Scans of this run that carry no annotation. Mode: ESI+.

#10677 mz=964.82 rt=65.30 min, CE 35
948.280 0.74; 933.512 0.29; 931.514 0.31; 920.250 0.32; 918.069 0.52; 900.978 0.27; 899.730 1.00; 892.337 0.40; 832.688 0.44; 819.561 0.62; 702.712 0.32; 674.080 0.46; 663.591 0.85; 507.383 0.28

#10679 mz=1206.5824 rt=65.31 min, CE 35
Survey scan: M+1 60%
1189.477 0.09; 1188.626 0.20; 916.557 0.31; 915.462 1.00; 897.509 0.09; 625.489 0.15; 624.436 0.44; 606.413 0.24; 588.450 0.08; 583.350 0.08; 565.219 0.17; 547.271 0.09; 463.309 0.09; 444.450 0.06

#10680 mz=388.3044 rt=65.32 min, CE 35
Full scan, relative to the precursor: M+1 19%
379.016 0.21; 371.333 0.47; 370.457 0.87; 357.170 0.31; 352.309 0.30; 346.713 0.15; 342.232 0.18; 339.056 0.19; 329.148 1.00; 311.268 0.45; 227.243 0.35; 209.157 0.38; 191.017 0.41; 145.115 0.50

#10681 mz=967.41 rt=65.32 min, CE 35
949.508 0.72; 931.212 1.00; 923.161 0.21; 921.221 0.20; 917.003 0.28; 878.043 0.10; 820.179 0.10; 813.192 0.34; 785.637 0.23; 753.435 0.37; 487.037 0.41; 396.752 0.08; 382.881 0.20

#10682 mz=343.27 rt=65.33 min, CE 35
328.284 0.05; 325.260 1.00; 283.287 0.05

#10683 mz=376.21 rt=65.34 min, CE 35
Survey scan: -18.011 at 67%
359.292 0.03; 358.311 1.00; 348.102 0.22; 344.956 0.08; 341.063 0.07; 334.808 0.03; 327.191 0.05; 309.368 0.05; 292.257 0.04; 221.196 0.04

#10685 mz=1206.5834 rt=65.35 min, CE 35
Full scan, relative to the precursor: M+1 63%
1189.381 0.22; 1188.573 0.23; 1153.552 0.09; 916.422 0.35; 915.427 1.00; 625.306 0.14; 624.381 0.69; 606.413 0.15; 588.503 0.12; 565.166 0.20; 547.269 0.17; 529.294 0.09; 462.546 0.17; 444.498 0.11

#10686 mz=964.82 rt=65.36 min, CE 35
946.618 0.58; 933.583 0.69; 932.098 0.87; 928.192 0.28; 906.977 1.00; 904.603 0.39; 890.269 0.88; 832.546 0.92; 831.734 0.55; 800.784 0.44; 704.844 0.45; 657.874 0.53; 445.298 0.61; 304.182 0.56

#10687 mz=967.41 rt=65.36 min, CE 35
951.562 0.82; 930.720 0.75; 905.989 1.00; 691.517 0.54; 665.370 0.87

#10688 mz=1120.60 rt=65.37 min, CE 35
1026.981 0.94; 928.184 1.00; 890.388 0.71; 887.368 0.87; 878.049 0.23; 640.891 0.26; 597.012 0.17; 593.372 0.22; 454.219 0.49; 447.465 0.39

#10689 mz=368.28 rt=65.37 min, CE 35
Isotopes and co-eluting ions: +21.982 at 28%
354.323 0.10; 353.089 0.20; 351.319 0.25; 350.124 0.47; 337.038 0.14; 326.910 0.09; 325.148 0.28; 322.115 0.12; 308.361 0.11; 294.184 0.11; 240.173 0.10; 207.119 0.30; 189.147 1.00; 161.192 0.16

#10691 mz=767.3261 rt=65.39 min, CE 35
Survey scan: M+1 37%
749.234 0.17; 748.256 0.04; 739.331 0.12; 735.879 0.07; 735.264 1.00; 731.740 0.10; 708.982 0.05; 693.152 0.08; 638.565 0.08; 637.724 0.12; 569.305 0.28; 528.165 0.04; 516.882 0.06; 481.058 0.04

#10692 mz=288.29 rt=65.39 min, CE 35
279.032 0.05; 271.159 0.13; 270.325 1.00; 105.982 0.05; 88.053 0.03

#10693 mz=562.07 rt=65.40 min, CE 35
553.741 0.26; 544.755 0.48; 543.478 1.00; 535.281 0.17; 531.323 0.15; 524.273 0.14; 523.294 0.44; 516.895 0.12; 515.115 0.15; 508.510 0.14; 447.131 0.13; 343.049 0.17; 267.162 0.16; 239.955 0.13

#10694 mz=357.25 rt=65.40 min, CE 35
339.183 1.00; 329.783 0.04; 325.041 0.09; 321.252 0.08; 297.269 0.05; 263.256 0.04; 202.989 0.06

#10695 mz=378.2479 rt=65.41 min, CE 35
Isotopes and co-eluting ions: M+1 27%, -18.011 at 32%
362.360 0.19; 361.004 0.37; 360.130 0.73; 353.049 0.14; 350.884 0.16; 350.173 0.11; 343.102 0.42; 342.207 0.11; 332.264 1.00; 328.947 0.17; 320.317 0.13; 315.300 0.12; 150.952 0.14; 146.995 0.15

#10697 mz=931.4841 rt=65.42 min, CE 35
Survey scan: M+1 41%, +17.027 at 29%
914.632 0.20; 911.052 0.22; 907.810 1.00; 905.128 0.30; 900.142 0.13; 889.773 0.47; 860.403 0.23; 750.352 0.22; 724.202 0.15; 674.439 0.18; 672.343 0.25; 612.619 0.23; 593.199 0.13; 310.914 0.22

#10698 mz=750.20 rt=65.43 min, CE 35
732.630 0.45; 730.943 0.59; 720.342 1.00; 704.761 0.19; 699.560 0.34; 691.698 0.84; 644.454 0.10; 610.358 0.50; 597.295 0.48; 508.787 0.09

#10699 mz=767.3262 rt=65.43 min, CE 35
750.380 0.11; 749.469 0.04; 748.863 0.15; 735.414 1.00; 731.530 0.03; 681.197 0.11; 663.659 0.04; 653.308 0.06; 642.248 0.06; 569.412 0.07; 568.396 0.17; 563.379 0.04; 305.202 0.04; 236.009 0.06

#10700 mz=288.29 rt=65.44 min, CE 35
271.174 0.09; 270.296 1.00; 244.242 0.04; 105.900 0.06; 102.009 0.04; 87.976 0.04

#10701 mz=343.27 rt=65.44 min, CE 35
328.023 0.08; 325.378 1.00; 311.215 0.03; 307.220 0.06; 299.251 0.11; 201.037 0.04

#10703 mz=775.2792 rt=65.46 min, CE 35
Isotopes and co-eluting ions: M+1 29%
757.164 0.08; 756.297 0.05; 620.308 1.00; 583.381 0.55

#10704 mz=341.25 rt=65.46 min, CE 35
323.268 1.00; 296.847 0.05

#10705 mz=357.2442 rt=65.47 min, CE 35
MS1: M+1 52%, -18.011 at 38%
339.209 1.00; 321.231 0.04; 297.183 0.03; 180.896 0.03; 175.108 0.03

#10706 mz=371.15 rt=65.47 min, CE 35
362.796 0.06; 353.310 1.00; 343.144 0.04; 339.286 0.09; 335.068 0.03; 330.184 0.04; 328.241 0.03; 321.395 0.04; 259.184 0.04; 217.051 0.08; 167.018 0.20

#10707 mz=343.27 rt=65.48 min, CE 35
329.172 0.03; 328.081 0.06; 325.272 1.00; 307.096 0.04; 283.093 0.07

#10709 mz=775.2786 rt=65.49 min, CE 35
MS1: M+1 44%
757.347 0.05; 756.635 0.04; 638.314 0.04; 620.331 1.00; 601.992 0.04; 584.254 0.06; 583.454 0.54

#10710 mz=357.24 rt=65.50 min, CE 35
339.339 1.00; 325.223 0.03; 321.256 0.07; 310.352 0.03; 297.167 0.05; 202.913 0.04

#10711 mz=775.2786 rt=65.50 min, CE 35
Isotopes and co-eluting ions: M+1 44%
758.280 0.07; 639.378 0.05; 621.421 1.00; 620.364 0.45; 585.341 0.03; 584.462 0.67; 583.406 0.27

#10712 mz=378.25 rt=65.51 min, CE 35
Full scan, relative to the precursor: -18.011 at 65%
361.111 0.15; 360.115 0.22; 347.198 0.09; 343.150 0.18; 334.355 0.25; 333.334 0.04; 332.387 1.00; 317.236 0.08; 305.368 0.10; 295.155 0.03; 288.984 0.04; 263.244 0.05; 217.025 0.03

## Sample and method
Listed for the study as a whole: food metagenome, blank sample
Acquired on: LTQ-FT (Thermo Fisher Scientific)
This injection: organism: food metagenome; food: Pork sausage Vienna
Project: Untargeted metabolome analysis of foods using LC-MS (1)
